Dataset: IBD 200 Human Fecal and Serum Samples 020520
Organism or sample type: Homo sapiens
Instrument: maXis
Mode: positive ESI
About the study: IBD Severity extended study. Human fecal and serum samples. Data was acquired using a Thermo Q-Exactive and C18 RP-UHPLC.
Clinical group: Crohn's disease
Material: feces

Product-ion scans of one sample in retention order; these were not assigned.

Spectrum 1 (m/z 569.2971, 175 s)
{"mzs": [196.135, 204.052, 210.111, 245.186, 277.194, 323.197, 324.202, 353.210, 371.218, 533.265], "intensities": [27, 10, 11, 26, 11, 100, 18, 24, 25, 10]}

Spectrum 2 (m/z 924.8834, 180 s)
{"mzs": [204.086, 274.093, 275.094, 292.103, 293.106, 551.241, 657.234, 783.352, 784.356, 898.413], "intensities": [21, 100, 14, 86, 9, 9, 10, 40, 10, 16]}

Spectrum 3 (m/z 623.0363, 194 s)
{"mzs": [393.972, 413.978, 415.975, 455.989, 475.994, 477.989, 540.005, 541.007, 558.017, 623.032], "intensities": [15, 11, 11, 15, 15, 28, 87, 12, 27, 100]}

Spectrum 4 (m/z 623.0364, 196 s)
{"mzs": [331.954, 393.969, 415.975, 455.986, 475.994, 477.989, 540.005, 541.011, 558.016, 623.030], "intensities": [8, 9, 14, 15, 15, 29, 75, 9, 24, 100]}

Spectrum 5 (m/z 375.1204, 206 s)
{"mzs": [107.050, 114.037, 122.060, 160.043, 189.071, 217.064, 255.044, 312.166, 323.105, 349.086], "intensities": [17, 42, 19, 100, 35, 19, 20, 11, 17, 55]}

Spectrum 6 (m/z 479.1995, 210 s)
{"mzs": [86.096, 114.001, 122.060, 123.065, 160.044, 180.050, 203.069, 208.038, 235.143, 349.085], "intensities": [36, 45, 100, 12, 9, 12, 9, 11, 22, 12]}

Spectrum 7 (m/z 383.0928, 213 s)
{"mzs": [65.038, 95.085, 100.039, 114.039, 121.029, 122.031, 128.052, 160.042, 174.058], "intensities": [4, 5, 4, 20, 100, 9, 14, 31, 8]}

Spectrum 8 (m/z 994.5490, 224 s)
{"mzs": [204.087, 274.094, 671.318, 768.377, 769.380, 770.388, 771.394, 994.541], "intensities": [3, 4, 5, 100, 36, 11, 4, 63]}

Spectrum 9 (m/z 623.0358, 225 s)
{"mzs": [393.971, 413.977, 415.971, 455.987, 475.994, 477.988, 540.006, 541.012, 558.019, 623.032], "intensities": [15, 10, 9, 16, 16, 30, 83, 11, 29, 100]}

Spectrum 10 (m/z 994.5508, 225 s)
{"mzs": [421.286, 671.323, 708.674, 768.378, 769.383, 770.384, 994.542], "intensities": [5, 4, 3, 100, 41, 16, 53]}

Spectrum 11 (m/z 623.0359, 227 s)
{"mzs": [393.970, 413.977, 415.973, 455.988, 475.994, 477.990, 540.007, 541.010, 558.018, 623.032], "intensities": [15, 12, 9, 12, 13, 32, 85, 7, 23, 100]}

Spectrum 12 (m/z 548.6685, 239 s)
{"mzs": [114.001, 122.061, 123.059, 160.042, 161.046, 217.064, 311.105, 321.091, 349.085, 366.117], "intensities": [13, 17, 7, 100, 10, 7, 9, 5, 29, 8]}

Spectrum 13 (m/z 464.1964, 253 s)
{"mzs": [112.076, 120.082, 137.059, 152.109, 160.048, 171.043, 203.071, 204.074, 288.161, 289.165], "intensities": [7, 6, 14, 7, 6, 5, 100, 14, 47, 7]}

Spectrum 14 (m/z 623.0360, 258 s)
{"mzs": [299.142, 393.971, 413.978, 415.973, 455.990, 475.993, 477.989, 540.006, 558.015, 623.031], "intensities": [8, 12, 10, 12, 19, 16, 34, 97, 30, 100]}

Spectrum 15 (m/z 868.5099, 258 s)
{"mzs": [866.491, 868.505], "intensities": [1, 100]}

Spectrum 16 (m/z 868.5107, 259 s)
{"mzs": [245.113, 365.187, 868.505], "intensities": [1, 1, 100]}

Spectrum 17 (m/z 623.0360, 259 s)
{"mzs": [393.973, 413.978, 415.976, 455.988, 475.994, 477.991, 540.007, 541.009, 558.015, 623.032], "intensities": [11, 10, 6, 12, 11, 23, 76, 7, 20, 100]}

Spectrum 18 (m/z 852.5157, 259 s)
{"mzs": [850.490, 852.509], "intensities": [2, 100]}

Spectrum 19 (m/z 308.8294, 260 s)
{"mzs": [85.028, 92.050, 108.044, 155.069, 156.012, 156.078, 173.060, 218.024, 230.082, 245.105], "intensities": [5, 31, 28, 12, 47, 100, 10, 13, 4, 21]}

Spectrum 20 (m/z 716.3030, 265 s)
{"mzs": [165.091, 267.111, 365.105, 536.236, 538.285, 551.103, 554.253, 716.296], "intensities": [6, 5, 7, 5, 7, 5, 8, 100]}

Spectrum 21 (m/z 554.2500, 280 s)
{"mzs": [148.005, 413.269, 500.217, 502.262, 518.232, 536.233, 537.244, 538.244, 538.286, 554.245], "intensities": [2, 3, 2, 2, 6, 8, 2, 1, 1, 100]}

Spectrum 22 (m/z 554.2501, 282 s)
{"mzs": [111.195, 453.287, 536.241, 554.246], "intensities": [4, 5, 11, 100]}

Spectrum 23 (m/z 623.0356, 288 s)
{"mzs": [393.973, 413.975, 415.972, 455.987, 475.996, 477.991, 540.007, 541.008, 558.020, 623.032], "intensities": [14, 7, 9, 11, 15, 25, 77, 8, 20, 100]}

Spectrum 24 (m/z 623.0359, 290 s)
{"mzs": [393.971, 413.978, 415.970, 455.985, 475.992, 477.991, 540.006, 541.011, 558.015, 623.030], "intensities": [12, 9, 11, 12, 13, 27, 78, 10, 21, 100]}

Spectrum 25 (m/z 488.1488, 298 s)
{"mzs": [287.142, 299.140, 300.145, 309.205, 319.241, 325.081, 373.274, 486.280], "intensities": [26, 100, 17, 34, 14, 25, 14, 18]}

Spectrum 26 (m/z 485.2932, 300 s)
{"mzs": [319.245, 337.252, 338.257, 412.286, 413.284, 430.295, 431.299, 448.309, 466.317, 470.289], "intensities": [8, 38, 7, 100, 30, 44, 12, 10, 12, 13]}

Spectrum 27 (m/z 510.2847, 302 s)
{"mzs": [207.099, 211.147, 299.142, 337.087, 355.103, 456.245, 457.267, 474.261, 508.247, 510.280], "intensities": [5, 5, 6, 4, 5, 8, 5, 10, 6, 100]}

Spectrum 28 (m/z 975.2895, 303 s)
{"mzs": [299.137, 623.219, 624.229, 629.243, 641.227, 642.230, 643.232, 665.226, 799.262, 805.262], "intensities": [9, 49, 17, 13, 100, 26, 10, 9, 9, 12]}

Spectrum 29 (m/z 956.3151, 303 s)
{"mzs": [475.170, 485.156, 488.294, 497.148, 607.247, 641.231, 783.282, 784.295, 799.253, 954.596], "intensities": [76, 46, 33, 18, 49, 31, 100, 36, 22, 21]}

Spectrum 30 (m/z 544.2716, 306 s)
{"mzs": [145.104, 255.068, 508.248, 524.235, 544.269], "intensities": [4, 4, 5, 4, 100]}
